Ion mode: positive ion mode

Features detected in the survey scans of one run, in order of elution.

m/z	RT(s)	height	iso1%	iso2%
121.104	458	2.9e1	-	-
259.208	458	2.7e1	-	-
684.458	458	2.3e1	-	-
196.145	458	6.1e1	-	-
133.104	458	6.0e1	-	-
135.118	458	5.5e1	14	-
348.281	458	4.3e1	-	-
1097.554	458	4.1e1	-	-
712.415	458	4.1e1	-	-
683.477	458	3.8e1	-	-
685.450	458	3.7e1	43	-
107.084	458	2.9e1	-	-
569.361	458	2.6e1	-	-
625.482	458	2.5e1	-	-
301.256	458	2.0e1	-	-
1102.580	458	1.9e1	-	-
409.300	458	1.9e1	-	-
594.294	458	1.7e1	-	-
171.102	459	3.2e1	-	-
155.112	459	1.5e1	-	-
603.325	459	3.9e1	-	-
109.102	459	1.6e1	-	-
137.134	460	4.3e1	-	-
239.072	461	2.7e1	-	-
115.969	462	1.5e1	-	-
268.084	463	3.6e1	-	-
272.084	463	2.7e1	-	-
162.138	463	6.4e1	-	-
538.157	463	1.7e1	-	-
137.133	464	4.8e1	-	-
273.085	464	4.5e1	-	-
309.102	464	1.9e1	-	-
119.085	464	4.6e1	-	-
133.104	464	4.2e1	-	-
599.318	464	2.6e1	-	-
155.000	464	2.3e1	-	-
167.143	464	2.1e1	-	-
487.243	465	4.5e1	-	-
115.965	466	2.6e1	-	-
102.091	467	2.0e1	-	-
139.985	468	2.1e1	-	-
241.891	468	1.7e1	-	-
154.996	468	2.4e1	-	-
201.013	468	1.5e1	-	-
145.932	469	1.6e1	-	-
159.962	469	1.4e1	-	-
115.970	469	2.0e1	-	-
169.984	470	1.6e1	-	-
679.274	471	2.0e1	-	-
186.959	472	5.9e1	-	-
293.223	472	1.9e1	-	-
156.971	472	1.6e1	-	-
513.283	473	2.9e1	-	-
111.519	473	1.4e1	-	-
532.299	473	2.2e1	-	-
130.969	474	7.1e1	-	-
112.016	475	4.6e1	-	-
111.984	475	3.0e1	-	-
139.986	475	2.0e1	-	-
551.317	476	2.9e1	-	-
532.310	476	2.6e1	-	-
115.967	476	2.4e1	-	-
241.889	476	1.9e1	-	-
257.228	477	6.0e1	25	-
680.273	477	3.2e1	-	-
640.250	477	2.8e1	-	-
275.207	478	2.0e1	-	-
505.291	478	3.7e1	-	-
641.254	478	2.5e1	-	-
182.978	478	2.3e1	-	-
139.992	478	1.9e1	-	-
608.314	478	1.8e1	-	-
603.358	479	1.8e1	-	-
302.263	479	2.6e1	-	-
284.241	479	1.3e1	-	-
568.330	480	7.2e1	-	-
283.245	480	5.8e1	-	-
607.313	480	4.5e1	-	-
299.243	480	2.8e1	-	-
312.124	480	1.7e1	-	-
513.296	480	3.5e1	-	-
529.274	481	1.5e1	-	-
547.296	481	3.3e1	52	-
299.240	482	4.5e1	-	-
636.240	482	3.3e1	-	-
159.967	482	1.4e1	-	-
128.953	483	6.7e1	-	-
485.290	483	2.8e1	-	-
201.014	483	1.6e1	-	-
100.509	484	2.5e1	-	-
201.010	484	1.6e1	-	-
145.932	485	1.5e1	-	-
186.956	486	4.7e1	-	-
301.254	487	2.6e1	-	-
111.983	487	2.2e1	-	-
149.026	487	1.5e1	-	-
102.091	487	1.7e1	-	-
258.888	488	1.8e1	-	-
186.960	491	5.3e1	-	-
184.981	492	1.5e1	-	-
112.959	492	2.0e1	-	-
115.963	495	2.8e1	-	-
201.011	495	1.9e1	-	-
182.983	496	2.8e1	-	-
139.989	496	2.5e1	-	-
143.963	496	2.0e1	-	-
154.996	497	3.2e1	-	-
159.967	498	1.7e1	-	-
111.985	499	2.5e1	-	-
258.894	499	1.5e1	-	-
130.966	500	5.3e1	-	-
139.991	501	2.3e1	-	-
182.987	504	3.1e1	-	-
113.017	504	1.5e1	-	-
102.093	506	1.9e1	-	-
139.985	506	1.7e1	-	-
112.961	506	2.0e1	-	-
169.976	507	1.8e1	-	-
186.957	509	5.2e1	-	-
112.964	509	1.6e1	-	-
241.885	510	2.1e1	-	-
115.968	510	2.3e1	-	-
159.969	510	1.6e1	-	-
182.985	511	2.3e1	-	-
143.958	512	1.7e1	-	-
186.961	512	6.2e1	-	-
102.092	512	1.8e1	-	-
111.521	514	1.8e1	-	-
171.997	514	1.7e1	-	-
154.995	515	2.5e1	-	-
169.979	515	1.5e1	-	-
159.966	516	2.0e1	-	-
112.957	516	1.4e1	-	-
110.018	517	3.4e1	-	-
182.985	518	3.0e1	-	-
115.966	521	2.3e1	-	-
111.523	521	1.6e1	-	-
128.953	522	5.8e1	-	-
139.989	522	2.5e1	-	-
112.517	522	1.4e1	-	-
130.968	524	6.4e1	-	-
143.955	525	1.7e1	-	-
186.959	525	6.5e1	-	-
171.992	526	1.8e1	-	-
241.888	527	1.9e1	-	-
158.006	527	1.7e1	-	-
169.980	528	2.1e1	-	-
145.932	528	1.3e1	-	-
115.964	530	2.5e1	-	-
112.962	530	1.8e1	-	-
288.295	530	1.8e1	-	-
111.984	531	3.0e1	-	-
102.091	531	1.9e1	-	-
184.983	531	1.7e1	-	-
156.970	531	1.5e1	-	-
241.888	532	2.0e1	-	-
112.956	532	1.8e1	-	-
115.968	533	2.4e1	-	-
171.990	533	1.5e1	-	-
159.971	534	1.7e1	-	-
112.518	536	1.4e1	-	-
158.001	537	1.8e1	-	-
275.203	538	5.3e1	-	-
112.963	538	2.2e1	-	-
143.964	538	1.6e1	-	-
139.986	539	2.9e1	-	-
111.520	539	2.1e1	-	-
111.517	539	1.5e1	-	-
486.099	540	2.3e1	-	-
201.008	540	2.2e1	-	-
143.961	540	2.1e1	-	-
121.069	541	3.4e1	-	-
114.972	541	1.4e1	-	-
169.981	541	2.2e1	-	-
488.258	541	1.8e1	-	-
475.257	541	1.4e1	-	-
158.005	542	1.6e1	-	-
467.236	544	1.4e1	-	-
404.203	544	3.5e1	-	-
159.963	545	1.4e1	-	-
267.128	546	3.6e1	-	-
154.997	547	3.5e1	-	-
474.253	548	7.2e1	-	-
419.231	548	2.9e1	-	-
139.990	548	2.3e1	-	-
143.964	548	1.8e1	-	-
158.004	548	1.5e1	-	-
186.959	548	4.0e1	-	-
795.347	548	1.5e1	-	-
184.985	549	1.4e1	-	-
486.106	550	3.4e1	-	-
241.888	550	1.9e1	-	-
267.124	551	5.7e1	-	-
288.289	551	2.9e1	-	-
121.066	552	6.7e1	-	-
466.223	552	5.9e1	-	-
369.178	552	2.4e1	-	-
102.095	552	1.7e1	-	-
128.956	553	5.3e1	-	-
487.109	553	1.8e1	-	-
182.982	555	2.8e1	-	-
391.288	556	1.4e1	-	-
139.990	556	2.7e1	-	-
115.969	556	1.9e1	-	-
186.962	558	5.8e1	-	-
154.998	558	2.6e1	-	-
111.521	559	2.6e1	-	-
184.988	559	2.0e1	-	-
113.012	560	1.8e1	-	-
143.959	560	1.7e1	-	-
140.996	560	1.5e1	-	-
112.520	561	1.5e1	-	-
145.959	561	1.4e1	-	-
102.093	562	1.5e1	-	-
159.969	563	1.7e1	-	-
128.954	563	5.9e1	-	-
157.997	563	1.6e1	-	-
145.923	564	1.4e1	-	-
112.017	565	6.8e1	-	-
112.962	566	1.5e1	-	-
110.019	567	3.8e1	-	-
112.517	567	1.4e1	-	-
128.951	568	5.0e1	-	-
241.889	571	3.1e1	-	-
112.960	571	2.4e1	-	-
186.962	573	5.8e1	-	-
154.994	573	2.7e1	-	-
102.091	575	1.4e1	-	-
130.966	575	5.1e1	-	-
111.984	576	2.4e1	-	-
201.003	576	1.9e1	-	-
139.990	577	3.3e1	-	-
115.966	578	3.1e1	-	-
241.887	579	1.8e1	-	-
143.960	579	2.3e1	-	-
128.954	581	5.3e1	-	-
184.984	581	1.7e1	-	-
140.992	581	1.5e1	-	-
112.521	582	1.4e1	-	-
112.961	582	1.7e1	-	-
171.989	583	1.7e1	-	-
194.125	583	1.6e1	-	-
201.007	583	1.5e1	-	-
186.963	584	5.1e1	-	-
111.520	584	1.3e1	-	-
115.967	585	2.2e1	-	-
157.999	586	1.5e1	-	-
113.016	586	1.6e1	-	-
258.894	587	1.9e1	-	-
183.086	587	3.6e1	-	-
111.984	587	2.6e1	-	-
169.978	588	1.4e1	-	-
112.518	589	1.4e1	-	-
143.957	590	2.1e1	-	-
128.954	590	5.1e1	-	-
186.956	591	3.8e1	-	-
241.888	592	2.2e1	-	-
112.960	592	1.6e1	-	-
102.095	593	1.5e1	-	-
143.962	593	2.4e1	-	-
241.885	594	2.7e1	-	-
130.970	594	4.6e1	-	-
112.521	595	1.4e1	-	-
182.984	595	3.2e1	-	-
154.990	595	2.5e1	-	-
111.520	596	2.4e1	-	-
446.260	596	2.1e1	-	-
128.952	596	5.2e1	-	-
415.219	596	4.4e1	-	-
142.966	596	1.5e1	-	-
115.968	597	2.4e1	-	-
159.970	598	1.6e1	-	-
110.020	601	4.1e1	-	-
111.981	602	2.9e1	-	-
184.988	603	2.3e1	-	-
102.091	603	1.4e1	-	-
337.237	604	2.9e1	-	-
154.990	604	2.1e1	-	-
416.221	604	1.8e1	-	-
113.015	606	1.5e1	-	-
110.018	606	3.4e1	-	-
201.009	608	1.4e1	-	-
361.312	608	1.4e1	-	-
694.406	609	4.7e1	-	-
366.150	609	2.8e1	-	-
446.259	609	3.0e1	-	-
135.118	609	2.9e1	-	-
318.305	609	2.5e1	-	-
261.222	609	2.4e1	-	-
143.961	609	2.2e1	-	-
354.281	610	3.9e1	-	-
318.298	610	2.9e1	-	-
154.996	610	2.8e1	-	-
366.647	610	1.4e1	-	-
111.979	611	1.6e1	-	-
130.967	611	3.9e1	-	-
337.242	612	4.7e1	-	-
112.518	612	1.6e1	-	-
368.155	613	3.1e1	-	-
111.519	613	2.2e1	-	-
128.952	613	4.6e1	-	-
139.991	613	3.3e1	-	-
115.966	613	2.8e1	-	-
297.247	613	2.7e1	-	-
677.373	613	1.7e1	-	-
100.509	614	3.5e1	-	-
515.325	614	2.3e1	-	-
241.888	614	2.1e1	-	-
135.117	614	4.1e1	-	-
337.240	615	6.1e1	-	-
130.971	615	3.8e1	-	-
143.960	615	2.3e1	-	-
112.963	615	1.5e1	-	-
659.377	615	4.9e1	47	-
140.994	615	1.7e1	-	-
477.287	615	1.4e1	-	-
191.180	616	3.8e1	-	-
360.312	616	5.6e1	-	-
186.963	617	4.7e1	-	-
182.987	618	2.4e1	-	-
571.241	618	2.0e1	-	-
1032.555	618	1.6e1	-	-
114.970	618	1.6e1	-	-
498.314	618	3.0e1	-	-
367.148	619	6.1e1	-	-
376.310	619	2.9e1	-	-
700.364	619	2.8e1	-	-
111.522	619	2.4e1	-	-
516.325	620	1.5e1	-	-
569.253	620	1.4e1	-	-
369.155	621	1.9e1	-	-
381.266	621	6.7e1	-	-
390.323	621	6.4e1	37	-
336.263	621	1.9e1	-	-
366.656	622	2.1e1	-	-
573.236	622	2.1e1	-	-
201.010	622	1.4e1	-	-
515.327	623	3.8e1	-	-
130.970	623	3.7e1	-	-
571.238	623	3.0e1	-	-
102.091	623	1.6e1	-	-
365.646	623	1.5e1	-	-
368.153	624	5.3e1	-	-
367.652	624	4.8e1	-	-
128.953	624	3.9e1	-	-
477.280	624	3.1e1	-	-
111.984	624	2.0e1	-	-
366.147	624	6.6e1	39	-
701.352	624	3.8e1	-	-
243.216	624	2.5e1	-	-
113.016	624	1.4e1	-	-
705.335	625	7.2e1	55	-
368.148	625	4.9e1	-	-
677.379	625	4.4e1	-	-
704.830	625	3.5e1	-	-
143.963	625	2.5e1	-	-
678.393	625	1.5e1	-	-
695.408	625	6.3e1	-	-
700.364	625	5.9e1	-	-
184.987	625	2.4e1	-	-
569.242	626	3.5e1	-	-
391.332	626	1.8e1	-	-
404.336	628	6.0e1	-	-
139.989	628	3.2e1	-	-
492.273	628	2.3e1	-	-
293.211	629	2.0e1	-	-
241.889	629	2.1e1	-	-
367.656	630	1.6e1	-	-
201.012	630	1.4e1	-	-
184.985	630	2.4e1	-	-
336.268	631	2.3e1	-	-
516.326	632	2.3e1	-	-
286.630	632	1.6e1	-	-
492.280	632	4.4e1	-	-
186.957	633	4.0e1	-	-
102.094	633	1.5e1	-	-
731.303	633	6.0e1	-	-
261.228	633	4.6e1	-	-
275.204	633	2.7e1	-	-
492.274	634	5.6e1	36	-
452.249	634	4.1e1	-	-
130.969	634	3.1e1	-	-
412.214	635	2.0e1	-	-
130.967	635	3.2e1	-	-
186.966	636	5.0e1	-	-
696.413	637	2.1e1	-	-
569.234	637	2.2e1	-	-
100.010	638	1.3e1	-	-
186.963	638	4.1e1	-	-
733.289	638	3.4e1	-	-
704.335	639	5.4e1	-	-
659.375	639	4.3e1	45	-
182.984	639	2.4e1	-	-
497.315	640	6.3e1	-	-
515.330	640	5.7e1	-	-
111.523	640	2.5e1	-	-
355.287	640	2.5e1	-	-
706.826	640	2.2e1	-	-
660.362	640	1.8e1	-	-
677.374	640	3.2e1	47	-
